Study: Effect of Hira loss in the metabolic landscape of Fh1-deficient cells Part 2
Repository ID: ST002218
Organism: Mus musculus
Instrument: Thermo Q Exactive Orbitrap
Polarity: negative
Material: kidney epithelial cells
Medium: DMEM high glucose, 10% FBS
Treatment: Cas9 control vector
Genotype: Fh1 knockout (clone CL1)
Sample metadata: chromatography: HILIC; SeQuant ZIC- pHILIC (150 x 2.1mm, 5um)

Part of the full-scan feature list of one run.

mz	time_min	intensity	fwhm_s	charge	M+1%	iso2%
171.006	9.77	2.2e7	15	1	3	1
256.096	9.77	4.4e6	15	1	9	-
197.022	9.77	3.5e6	15	1	6	-
387.166	9.77	3.3e6	10	1	12	2
242.080	9.77	1.0e6	15	-	-	-
334.126	9.79	2.2e6	15	1	14	3
226.049	9.79	1.0e6	15	1	10	-
115.077	9.81	2.8e6	24	-	-	-
154.062	9.85	3.2e7	29	1	6	1
161.057	9.89	1.3e6	15	1	7	-
288.076	9.98	1.2e6	11	1	8	4
215.033	9.98	1.2e6	5	-	-	-
108.013	10.02	2.4e6	11	1	2	6
96.970	10.04	1.4e6	28	-	-	-
166.054	10.12	5.9e6	44	-	-	-
96.970	10.23	1.6e6	11	-	-	-
89.025	10.23	1.4e6	9	-	-	-
145.062	10.27	4.3e8	6	1	6	1
107.025	10.29	1.0e6	14	1	14	-
127.051	10.31	2.1e7	12	1	5	-
128.035	10.31	1.3e7	14	1	5	1
291.131	10.31	1.2e7	14	1	10	2
145.056	10.31	3.8e6	11	-	-	-
125.036	10.31	1.9e6	12	-	-	-
101.072	10.31	1.5e6	9	-	-	-
145.044	10.31	1.5e6	6	-	-	-
145.054	10.31	1.2e6	11	-	-	-
98.025	10.31	1.1e6	55	-	-	-
356.150	10.33	3.9e6	19	1	14	6
146.059	10.33	3.3e6	12	1	4	-
145.068	10.33	3.3e6	14	-	-	-
145.070	10.33	1.1e6	11	-	-	-
145.082	10.33	9.9e5	9	-	-	-
145.067	10.35	1.9e6	12	-	-	-
167.044	10.35	1.1e6	30	-	-	-
313.113	10.37	7.4e6	19	1	12	-
93.035	10.37	1.8e6	5	-	-	-
129.092	10.39	1.3e6	128	-	-	-
131.046	10.44	8.6e6	10	1	4	1
115.077	10.50	2.8e6	20	-	-	-
89.025	10.58	1.4e6	10	-	-	-
129.092	10.58	1.2e6	37	-	-	-
249.055	10.60	1.5e7	14	1	9	4
93.035	10.60	1.8e6	15	-	-	-
166.054	10.62	4.5e6	96	-	-	-
104.035	10.65	3.2e6	4	-	-	-
170.997	10.67	2.3e6	15	1	3	5
93.035	10.67	1.7e6	6	-	-	-
94.981	10.67	1.5e6	33	-	-	-
664.119	10.69	1.2e7	9	1	25	6
286.061	10.69	2.2e6	8	1	10	6
346.056	10.71	6.0e6	9	1	11	2
74.025	10.71	5.2e6	5	1	2	-
237.125	10.71	3.2e6	21	1	13	-
96.970	10.73	1.5e6	16	-	-	-
89.025	10.73	1.4e6	10	-	-	-
105.039	10.73	1.2e6	9	-	-	-
328.059	10.75	1.1e6	26	-	-	-
653.141	10.75	1.0e6	9	1	24	-
93.035	10.79	1.7e6	19	-	-	-
306.077	10.81	2.9e8	16	1	11	4
662.103	10.81	8.6e6	11	1	26	-
91.022	10.81	2.7e6	12	-	-	-
540.054	10.81	2.4e6	11	1	18	5
272.089	10.81	2.0e6	16	-	-	-
613.161	10.83	1.2e7	14	1	25	9
101.061	10.85	7.9e6	52	-	-	-
152.535	10.85	4.3e6	11	2	11	-
306.062	10.85	2.0e6	16	-	-	-
94.981	10.87	1.5e6	6	-	-	-
218.067	10.87	1.4e6	10	1	11	-
214.049	10.94	1.4e7	10	1	5	1
521.133	10.94	4.3e6	10	1	20	4
146.046	10.98	1.5e8	10	1	5	1
128.035	10.98	1.2e7	11	1	6	-
102.056	10.98	1.1e7	10	1	5	-
91.022	10.98	2.8e6	20	-	-	-
89.025	11.00	1.3e6	4	-	-	-
94.981	11.02	1.4e6	21	-	-	-
635.144	11.02	1.2e6	21	1	23	10
231.062	11.04	1.4e7	9	1	8	1
93.035	11.08	1.7e6	10	-	-	-
302.100	11.08	1.7e6	9	1	14	-
247.094	11.08	1.0e6	9	1	10	-
261.073	11.12	1.9e7	9	1	10	2
78.959	11.14	1.2e6	5	-	-	-
96.970	11.16	1.7e7	6	-	-	-
489.143	11.18	1.2e6	19	1	19	3
152.012	11.21	1.9e6	12	-	-	-
78.959	11.21	1.8e6	10	-	-	-
93.035	11.21	1.6e6	6	-	-	-
548.192	11.21	1.3e6	11	1	22	-
244.059	11.23	2.6e7	12	1	7	1
182.059	11.23	1.6e7	14	1	5	-
122.985	11.23	2.0e6	14	1	3	-
280.036	11.23	1.9e6	12	1	5	-
168.043	11.23	1.5e6	12	1	5	-
427.126	11.23	1.5e6	11	1	13	5
228.064	11.23	1.0e6	14	1	8	-
129.092	11.25	1.2e6	38	-	-	-
